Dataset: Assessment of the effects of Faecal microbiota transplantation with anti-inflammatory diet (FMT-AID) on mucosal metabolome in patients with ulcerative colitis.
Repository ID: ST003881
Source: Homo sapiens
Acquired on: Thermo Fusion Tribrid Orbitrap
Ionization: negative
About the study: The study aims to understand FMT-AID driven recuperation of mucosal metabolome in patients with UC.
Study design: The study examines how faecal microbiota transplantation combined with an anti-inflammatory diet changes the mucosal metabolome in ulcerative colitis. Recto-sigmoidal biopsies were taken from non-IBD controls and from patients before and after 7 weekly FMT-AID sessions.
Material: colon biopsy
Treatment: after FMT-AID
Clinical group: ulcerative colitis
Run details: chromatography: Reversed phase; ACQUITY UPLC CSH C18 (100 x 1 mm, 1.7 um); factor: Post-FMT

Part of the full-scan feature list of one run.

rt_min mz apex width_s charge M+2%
2.53 365.1027 7.0e3 16 - -
2.53 491.1936 6.2e3 14 - -
2.53 377.9561 5.8e3 9 - -
2.56 333.0941 9.9e4 18 1 -
2.56 341.0390 7.3e4 16 - -
2.56 379.0373 6.2e4 14 1 -
2.56 357.0554 6.1e4 18 1 -
2.56 473.0741 3.8e4 18 1 -
2.56 269.0589 2.3e4 18 - -
2.56 244.0595 2.1e4 18 - -
2.56 290.0652 2.1e4 18 - -
2.56 260.0090 1.4e4 14 - -
2.56 373.0203 8.9e3 12 - -
2.56 541.0611 8.7e3 11 - -
2.56 318.9997 8.7e3 36 - -
2.56 328.0328 7.9e3 25 - -
2.56 450.9734 7.1e3 35 - -
2.56 431.0949 6.6e3 12 - -
2.56 72.2667 6.4e3 11 - -
2.56 208.0544 5.6e3 18 - -
2.56 168.0301 5.5e3 16 - -
2.59 387.9849 5.4e4 16 1 -
2.59 91.0134 2.3e4 9 - -
2.59 203.0496 2.3e4 18 - -
2.59 110.0246 2.2e4 28 - -
2.59 243.0553 2.0e4 14 - -
2.59 326.9719 1.9e4 44 - -
2.59 200.0565 1.9e4 20 - -
2.59 243.0701 1.8e4 11 - -
2.59 289.1220 1.1e4 16 - -
2.59 437.9673 1.1e4 20 - -
2.59 236.8780 6.7e3 23 - -
2.59 154.9186 6.3e3 18 - -
2.62 162.8933 1.9e4 211 - -
2.62 289.0784 1.7e4 14 - -
2.62 90.9951 1.4e4 41 - -
2.62 428.0865 9.3e3 21 - -
2.62 273.0147 9.2e3 18 - -
2.62 289.0814 8.8e3 7 - -
2.62 173.1183 6.1e3 21 - -
2.65 275.0103 8.9e4 44 1 -
2.65 321.0154 7.4e4 43 - -
2.65 130.0872 7.1e4 55 - -
2.65 91.0130 3.1e4 12 - -
2.65 276.0176 2.9e4 39 - -
2.65 278.0182 2.7e4 43 - -
2.65 389.0029 2.6e4 41 - -
2.65 284.0257 2.1e4 43 - -
2.65 368.9919 2.0e4 39 - -
2.65 104.0207 1.9e4 69 - -
2.65 474.0919 1.7e4 18 - -
2.65 73.9704 1.6e4 215 - -
2.65 342.9973 1.4e4 39 - -
2.65 324.9925 1.4e4 12 - -
2.65 231.0200 1.3e4 27 - -
2.65 438.9853 1.3e4 25 - -
2.65 280.0137 1.3e4 39 - -
2.65 456.9904 1.1e4 18 - -
2.65 394.9593 1.0e4 16 - -
2.65 123.9463 9.6e3 105 - -
2.65 198.0748 8.6e3 21 - -
2.65 396.0203 8.4e3 14 - -
2.65 248.9096 8.3e3 64 - -
2.65 252.9164 8.2e3 48 - -
2.65 127.0035 6.1e3 20 - -
2.65 91.0990 5.5e3 50 - -
2.68 98.9557 5.3e4 258 - -
2.68 105.0171 4.1e4 66 1 -
2.68 370.9977 1.9e4 34 - -
2.68 150.0262 1.0e4 43 - -
2.68 98.9642 1.0e4 211 - -
2.68 346.0056 9.8e3 27 - -
2.68 184.8897 7.5e3 73 - -
2.68 110.9756 7.1e3 30 - -
2.68 110.9851 6.4e3 14 - -
2.68 159.0298 5.9e3 18 - -
2.68 221.0303 5.5e3 14 - -
2.71 157.9008 3.2e4 53 - -
2.71 191.9462 3.1e4 64 - -
2.71 147.0662 8.1e3 35 - -
2.71 139.0035 7.3e3 30 - -
2.74 204.9667 1.7e4 106 - -
2.74 451.1207 1.6e4 18 - -
2.74 114.0195 1.3e4 309 - -
2.74 142.9532 1.1e4 25 - -
2.74 162.9337 9.4e3 43 - -
2.74 259.9339 9.3e3 48 - -
2.74 202.1085 7.7e3 23 - -
2.74 114.0559 6.9e3 44 - -
2.74 662.1022 6.1e3 21 - -
2.77 164.9474 9.0e4 112 - -
2.77 164.9569 5.1e4 110 - -
2.77 206.9677 2.6e4 89 - -
2.77 226.9276 1.6e4 110 - -
2.77 232.9446 1.3e4 67 - -
2.77 322.8869 8.9e3 71 - -
2.77 274.9553 8.6e3 37 - -
2.77 201.9061 5.7e3 25 - -
2.77 314.8741 4.9e3 11 - -
2.80 226.9181 4.9e4 112 - -
